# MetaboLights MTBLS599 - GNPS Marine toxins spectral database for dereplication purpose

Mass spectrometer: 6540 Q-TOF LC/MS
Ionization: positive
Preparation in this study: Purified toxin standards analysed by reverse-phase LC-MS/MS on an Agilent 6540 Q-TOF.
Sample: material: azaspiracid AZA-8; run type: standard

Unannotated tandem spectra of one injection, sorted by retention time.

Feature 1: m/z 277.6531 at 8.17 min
strong (>30%): 62.929 64.927 67.053 69.069 70.065 71.085 81.069 83.085 89.059 95.085
medium (5-30%): 60.044 71.049 73.028 77.038 87.044 91.054 93.069 97.100 109.101 133.086 184.072 264.266

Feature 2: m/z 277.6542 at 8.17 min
strong (>30%): 62.929 64.927 67.054 69.069 71.085 81.069 83.085 89.059 95.085
medium (5-30%): 70.064 71.049 73.028 77.038 79.054 87.044 91.054 93.069 97.100 109.100 121.100 133.087 264.267

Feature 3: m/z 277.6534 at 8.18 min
strong (>30%): 62.929 64.927 67.054 69.069 70.065 71.049 71.085 81.069 83.085 89.059 95.085
medium (5-30%): 60.045 73.028 77.038 79.054 85.101 87.044 91.054 97.100 109.101 133.086 184.071

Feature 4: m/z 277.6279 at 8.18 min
strong (>30%): 62.922 67.047 69.063 71.078 81.062 89.051
medium (5-30%): 64.920 70.059 71.042 73.021 77.031 79.046 83.076 85.093 87.035 88.067 91.045 95.076 97.091 109.090 121.089 133.072

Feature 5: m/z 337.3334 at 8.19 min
strong (>30%): 62.929 64.927 67.054 69.070 70.064 71.085 73.028 81.069 83.085 89.059 91.054 95.085
medium (5-30%): 60.044 71.048 77.038 79.054 85.101 87.043 93.069 109.100 121.100 283.262

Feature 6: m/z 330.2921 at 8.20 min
strong (>30%): 62.922 64.920 67.047 69.063 70.058 71.078 81.061 83.076 89.051 95.075
medium (5-30%): 60.038 71.041 73.021 77.031 87.034 91.045 93.060 97.091 107.074 109.090 133.073 283.234

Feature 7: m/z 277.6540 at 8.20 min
strong (>30%): 62.928 64.927 67.054 69.070 70.065 71.085 81.070 89.059 95.085
medium (5-30%): 60.044 71.049 77.038 79.054 83.085 85.100 87.044 88.075 91.054 93.069 107.085 109.101 133.086

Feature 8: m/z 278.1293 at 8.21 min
strong (>30%): 62.923 64.920 67.047 69.063 71.078 77.031 81.062 89.051 95.076
medium (5-30%): 70.058 71.042 73.022 79.047 83.077 85.093 87.035 91.045 93.060 107.075 109.090 133.073 184.055

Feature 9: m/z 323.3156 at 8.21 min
strong (>30%): 62.928 64.927 67.053 69.069 70.064 71.085 81.070 89.059 95.084 109.100
medium (5-30%): 71.049 73.028 77.038 79.053 83.085 85.101 87.044 91.054 107.084 133.086 264.266 283.262

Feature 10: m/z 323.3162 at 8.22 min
strong (>30%): 62.928 64.927 67.054 69.070 71.085 81.069 89.059 95.085
medium (5-30%): 60.044 70.065 71.049 73.028 77.038 79.054 83.085 85.101 87.043 91.054 93.069 109.100 133.086 283.263

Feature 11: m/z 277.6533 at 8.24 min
strong (>30%): 62.929 64.926 67.054 69.069 70.065 71.085 77.038 81.069 83.085 85.100 89.059 91.053 95.085
medium (5-30%): 60.045 71.049 73.028 79.054 87.043 93.069 109.100 133.087 264.267

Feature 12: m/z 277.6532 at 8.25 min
strong (>30%): 62.928 64.926 67.054 69.069 70.064 71.085 81.069 83.085 89.059 91.054 95.085
medium (5-30%): 71.049 73.028 77.038 79.054 85.101 87.043 97.100 109.101 121.101 133.086 184.073

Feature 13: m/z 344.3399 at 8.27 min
strong (>30%): 62.929 64.927 67.054 69.069 70.065 71.085 81.069 89.059 95.085 109.100
medium (5-30%): 71.049 77.038 79.054 83.085 85.100 87.044 88.075 91.053 97.100 133.085 184.071 283.262

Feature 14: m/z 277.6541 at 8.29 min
strong (>30%): 62.929 64.927 67.054 69.069 70.065 71.085 77.038 81.069 83.085 87.043 89.059 95.085 109.100
medium (5-30%): 60.044 71.049 73.028 79.054 85.100 91.054 93.069 97.100 133.086

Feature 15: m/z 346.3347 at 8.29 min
strong (>30%): 62.929 64.927 67.054 69.069 70.065 71.085 81.069 89.059 95.085
medium (5-30%): 71.049 73.028 77.038 79.054 83.085 85.101 87.043 91.054 93.069 109.100 133.085 184.072 283.262

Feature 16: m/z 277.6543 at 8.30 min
strong (>30%): 62.928 64.927 67.054 69.069 70.065 71.049 71.085 77.038 81.069 83.085 89.059 95.085 109.099
medium (5-30%): 73.027 79.054 85.101 87.043 91.053 93.069 97.100 133.085 184.072

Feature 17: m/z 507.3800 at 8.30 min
strong (>30%): 62.928 64.927 67.053 69.069 71.085 81.069 89.059 95.085
medium (5-30%): 70.065 73.028 77.038 79.054 83.085 87.044 91.054 93.069 97.101 109.100 121.100 133.085 264.267 283.262

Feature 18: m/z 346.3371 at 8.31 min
strong (>30%): 62.928 64.926 67.053 69.069 70.065 71.048 71.085 77.038 79.054 81.069 83.085 87.044 89.059 91.054 95.085 109.101 133.085
medium (5-30%): 73.028 85.101 97.100 184.073 283.261

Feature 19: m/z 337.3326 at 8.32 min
strong (>30%): 62.928 64.926 67.054 69.069 71.085 81.069 89.059 95.084 109.100
medium (5-30%): 70.065 71.049 73.028 77.038 79.054 83.085 87.044 91.054 93.069 97.101 121.100 184.072 283.261

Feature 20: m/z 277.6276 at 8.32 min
strong (>30%): 62.922 64.920 67.048 69.063 71.078 81.062 89.051 95.075
medium (5-30%): 70.057 71.042 73.021 77.031 79.046 83.077 85.092 87.035 91.045 109.089 123.068 133.074 184.056 264.241

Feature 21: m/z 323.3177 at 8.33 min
strong (>30%): 62.929 64.926 67.054 69.069 70.065 71.085 79.054 81.069 89.059 95.085 109.100
medium (5-30%): 60.045 71.049 73.028 77.038 83.085 85.101 87.043 91.053 93.069 133.084 283.263

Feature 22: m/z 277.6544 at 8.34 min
strong (>30%): 62.928 64.927 67.054 69.070 70.065 71.085 77.038 81.069 83.085 89.059 95.085
medium (5-30%): 60.044 71.048 73.028 79.054 87.044 91.053 93.069 97.100 109.100 133.086 264.267

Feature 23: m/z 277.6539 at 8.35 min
strong (>30%): 62.929 64.927 67.053 69.069 70.065 71.085 77.038 79.054 81.069 89.059 91.054 95.085
medium (5-30%): 60.044 71.049 73.027 83.085 85.100 87.044 93.069 97.100 109.100 133.085

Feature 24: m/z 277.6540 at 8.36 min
strong (>30%): 62.929 67.054 69.070 71.085 81.069 89.059 95.085
medium (5-30%): 64.927 70.065 71.048 73.028 77.038 79.054 83.085 85.100 87.044 91.054 93.069 97.100 109.100 133.085 264.267

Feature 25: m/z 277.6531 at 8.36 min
strong (>30%): 62.929 67.054 69.069 71.085 81.069 89.059 95.085
medium (5-30%): 64.927 70.065 71.048 73.028 77.038 79.054 83.085 85.100 87.044 91.054 93.069 97.100 109.100 133.085 264.267

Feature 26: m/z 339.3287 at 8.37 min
strong (>30%): 62.928 64.926 67.054 69.069 70.065 71.085 77.038 79.054 81.069 83.085 89.059 95.085 109.100
medium (5-30%): 71.049 73.028 85.101 87.043 91.054 93.068 97.100 133.086 283.262

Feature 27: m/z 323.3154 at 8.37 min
strong (>30%): 62.928 64.927 67.054 69.069 70.065 71.085 81.070 89.059 95.085
medium (5-30%): 71.049 73.028 77.038 79.054 83.085 85.100 87.043 91.053 93.069 109.100 121.100 133.085 283.262

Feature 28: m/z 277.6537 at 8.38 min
strong (>30%): 62.929 64.926 67.054 69.069 71.085 81.069 83.085 89.059 95.085
medium (5-30%): 70.065 71.049 73.028 77.038 79.053 85.101 87.044 91.053 93.069 109.100 121.100 123.080 133.085

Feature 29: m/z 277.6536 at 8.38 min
strong (>30%): 62.929 64.927 67.054 69.069 71.085 81.069 89.059 95.085
medium (5-30%): 60.044 70.065 71.049 73.028 77.039 79.053 83.085 85.100 87.044 91.053 93.068 109.100 184.073 264.267

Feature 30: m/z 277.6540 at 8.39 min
strong (>30%): 62.929 64.927 67.054 69.069 70.065 71.085 81.069 83.085 89.059 95.085 109.100
medium (5-30%): 71.048 77.038 79.054 85.101 87.043 91.054 93.069 107.085 133.085 184.072 264.266

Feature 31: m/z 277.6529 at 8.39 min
strong (>30%): 62.928 64.927 67.054 69.069 71.085 81.069 89.059 95.085
medium (5-30%): 70.064 71.049 73.028 77.038 79.053 83.085 85.101 87.044 91.053 93.069 97.101 109.100 133.085 264.266

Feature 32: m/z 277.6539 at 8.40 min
strong (>30%): 62.928 64.926 67.053 69.070 71.085 81.069 89.059 95.085
medium (5-30%): 70.065 71.049 73.028 77.038 79.054 83.085 87.044 91.054 93.069 97.100 107.084 109.100 133.085 264.266

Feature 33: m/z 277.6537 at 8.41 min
strong (>30%): 62.928 64.927 67.054 69.069 71.049 71.085 81.069 87.044 89.059 95.085 109.100
medium (5-30%): 70.065 73.028 77.038 79.053 83.085 85.101 91.053 93.069 107.085 133.087 184.073

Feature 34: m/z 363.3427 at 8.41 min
strong (>30%): 62.928 64.927 67.054 69.069 71.085 81.069 83.085 89.059 95.085
medium (5-30%): 60.044 70.065 71.049 73.028 77.038 79.054 87.044 91.054 93.069 105.069 109.100 133.085 283.262

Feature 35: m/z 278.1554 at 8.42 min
strong (>30%): 62.929 64.927 67.054 69.069 71.085 81.069 83.085 89.059 91.053 95.085 109.100
medium (5-30%): 70.065 71.048 73.028 77.038 79.054 85.100 87.044 93.069 97.101 107.084 133.086

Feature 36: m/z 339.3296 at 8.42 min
strong (>30%): 62.929 64.926 67.054 69.070 71.049 71.085 77.038 81.069 83.085 87.043 89.059 91.054 95.085 109.100
medium (5-30%): 70.065 73.028 79.054 85.100 93.069 107.085 133.087 283.262

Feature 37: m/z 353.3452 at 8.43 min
strong (>30%): 62.929 64.927 67.053 69.069 70.065 71.049 71.085 81.069 83.085 89.059 91.054 95.085 109.100
medium (5-30%): 73.028 77.037 79.054 85.101 87.043 93.070 97.100 107.085 133.086

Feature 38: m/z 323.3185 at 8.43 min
strong (>30%): 62.928 64.927 67.054 69.070 71.085 81.069 83.085 89.059 95.084
medium (5-30%): 70.065 71.049 73.028 77.038 79.054 85.101 87.044 91.054 93.069 97.100 109.101 133.086 283.261

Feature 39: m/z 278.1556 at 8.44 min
strong (>30%): 62.928 64.926 67.054 69.069 70.065 71.085 81.069 83.085 89.059 95.085 109.100
medium (5-30%): 60.044 71.048 73.028 77.039 79.053 85.101 87.043 88.075 91.054 93.068 97.100

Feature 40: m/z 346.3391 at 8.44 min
strong (>30%): 62.929 64.927 67.054 69.069 71.085 81.069 83.085 89.059 95.084 109.100
medium (5-30%): 70.066 71.049 73.028 77.038 79.054 85.101 87.044 91.053 93.069 105.068 133.086 184.072

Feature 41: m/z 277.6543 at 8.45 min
strong (>30%): 62.929 64.927 67.054 69.069 71.085 77.038 79.054 81.069 83.084 89.059 91.054 95.085 109.100
medium (5-30%): 60.044 70.065 71.048 73.028 85.100 87.044 93.069 133.087 184.072

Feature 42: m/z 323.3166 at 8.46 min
strong (>30%): 62.929 64.927 67.054 69.070 71.085 81.069 83.085 89.059 95.085
medium (5-30%): 70.064 71.049 73.028 77.039 79.054 85.100 87.043 91.054 93.069 109.100 133.085 184.073 283.262

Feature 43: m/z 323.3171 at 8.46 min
strong (>30%): 62.928 64.927 67.054 69.069 70.065 71.085 81.069 83.085 87.043 89.059 91.054 95.085 109.100
medium (5-30%): 60.045 71.048 77.037 79.054 85.100 93.069 97.101 133.084 283.262

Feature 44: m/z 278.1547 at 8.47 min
strong (>30%): 62.928 64.927 67.054 69.069 70.065 71.049 71.085 81.070 89.059 95.084 109.100
medium (5-30%): 73.028 77.038 79.054 83.085 85.100 87.044 91.054 93.069 97.100 107.084 133.085

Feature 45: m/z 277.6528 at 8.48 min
strong (>30%): 62.929 64.927 67.054 69.069 70.065 71.085 77.038 81.069 83.085 87.043 89.059 91.054 95.085 109.100
medium (5-30%): 71.049 73.028 79.054 85.100 93.068 107.085 133.087 184.072

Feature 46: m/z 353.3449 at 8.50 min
strong (>30%): 62.929 64.927 67.054 69.069 71.085 81.069 83.085 89.059 95.085
medium (5-30%): 70.065 71.049 73.028 77.038 79.054 85.101 87.044 91.053 93.069 109.101 121.100 133.085 283.262

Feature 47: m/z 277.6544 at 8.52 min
strong (>30%): 62.929 64.926 67.054 69.070 71.085 81.069 83.085 89.059 91.054 95.084
medium (5-30%): 70.065 71.049 73.028 77.038 79.054 85.100 87.043 93.069 107.085 109.100 133.086 264.267

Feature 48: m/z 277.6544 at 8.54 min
strong (>30%): 62.928 64.926 67.054 69.069 71.085 81.069 83.084 89.059 95.085
medium (5-30%): 70.065 71.049 73.028 77.038 79.054 85.101 87.043 91.054 93.069 97.100 109.100 133.085 149.022

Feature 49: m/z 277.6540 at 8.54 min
strong (>30%): 62.929 64.926 67.054 69.069 70.065 71.085 77.038 81.069 83.084 89.059 95.084
medium (5-30%): 71.049 73.028 79.053 87.043 91.054 93.069 109.100 123.080 133.087 149.022 264.267

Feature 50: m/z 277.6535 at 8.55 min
strong (>30%): 62.928 64.926 67.054 69.069 71.085 81.070 89.059 91.054 95.085 149.023
medium (5-30%): 70.065 71.048 73.028 77.038 83.086 85.101 87.043 93.069 97.100 109.100 133.087 264.268

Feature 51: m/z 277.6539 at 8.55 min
strong (>30%): 62.928 64.927 67.054 69.069 70.065 71.085 81.069 89.059 95.085
medium (5-30%): 73.028 77.038 83.084 85.100 91.053 93.068 97.101 107.085 109.100 133.086 149.023 184.072 264.268

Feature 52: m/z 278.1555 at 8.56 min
strong (>30%): 62.928 64.927 67.054 69.070 71.085 81.069 89.059 91.054 95.085 109.100 149.023
medium (5-30%): 60.044 70.065 71.048 73.028 77.038 79.054 83.085 87.043 93.069 133.086 264.268

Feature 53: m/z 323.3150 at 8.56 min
strong (>30%): 62.928 64.926 67.054 69.069 70.065 71.085 77.038 81.069 83.085 89.059 95.085 149.022
medium (5-30%): 71.049 79.054 85.101 87.044 88.075 91.054 93.069 109.100 133.086 283.262

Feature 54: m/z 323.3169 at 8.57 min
strong (>30%): 62.929 64.927 67.054 69.069 71.085 81.069 89.059 95.084 149.023
medium (5-30%): 70.065 71.049 73.028 77.038 79.054 83.085 85.101 87.044 91.054 93.069 109.101 133.085 283.263

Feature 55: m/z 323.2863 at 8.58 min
strong (>30%): 62.923 64.920 67.047 69.062 71.078 77.031 81.061 83.077 89.051 91.045 95.076
medium (5-30%): 70.058 71.042 73.021 79.046 85.093 93.061 105.058 109.090 133.074 149.008 283.235

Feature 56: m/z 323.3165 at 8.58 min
strong (>30%): 62.929 64.927 67.054 69.069 70.065 71.085 81.069 83.085 89.059 91.054 95.085 149.022
medium (5-30%): 71.049 73.027 77.038 79.054 85.101 87.043 93.069 109.101 133.087 283.261

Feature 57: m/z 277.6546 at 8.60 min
strong (>30%): 62.929 64.926 67.054 69.069 71.085 77.038 81.069 83.085 89.059 91.054 95.085
medium (5-30%): 70.065 71.049 73.028 79.053 85.101 87.043 88.075 93.069 109.100 133.086 149.021

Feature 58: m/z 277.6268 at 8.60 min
strong (>30%): 62.923 64.920 67.047 69.063 71.079 81.062 89.051 95.076
medium (5-30%): 60.075 71.042 73.020 77.031 79.046 83.077 85.093 87.035 91.045 93.060 107.074 109.090 121.088 133.073

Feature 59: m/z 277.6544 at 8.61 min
strong (>30%): 62.928 64.927 67.054 69.069 71.085 77.038 81.069 83.084 87.044 89.059 91.054 95.085
medium (5-30%): 60.080 70.065 71.049 73.027 79.054 97.100 107.085 109.100 133.086 264.266

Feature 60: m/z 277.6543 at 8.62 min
strong (>30%): 62.929 67.054 69.070 70.065 71.085 81.069 89.059 95.085
medium (5-30%): 60.080 64.927 71.048 73.027 77.038 79.054 83.085 87.043 88.075 91.053 93.069 105.069 109.099 133.085

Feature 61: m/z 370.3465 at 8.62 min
strong (>30%): 60.080 62.929 67.054 69.069 70.065 71.085 81.069 89.059 91.053 95.085
medium (5-30%): 64.927 71.049 73.027 77.038 79.054 83.085 85.100 107.084 109.100 133.086 184.073 264.267

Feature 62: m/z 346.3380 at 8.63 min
strong (>30%): 60.080 62.929 64.926 67.054 69.069 70.065 71.085 81.069 89.059 95.085
medium (5-30%): 65.038 71.049 77.038 83.085 85.100 87.043 91.054 93.069 105.069 109.100 133.087 264.267

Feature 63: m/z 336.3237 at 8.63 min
strong (>30%): 60.080 62.929 64.927 67.053 69.069 71.085 81.069 83.085 89.059 95.085
medium (5-30%): 70.065 71.049 73.028 77.038 79.054 85.100 87.044 91.054 109.101 184.073 264.267 283.263
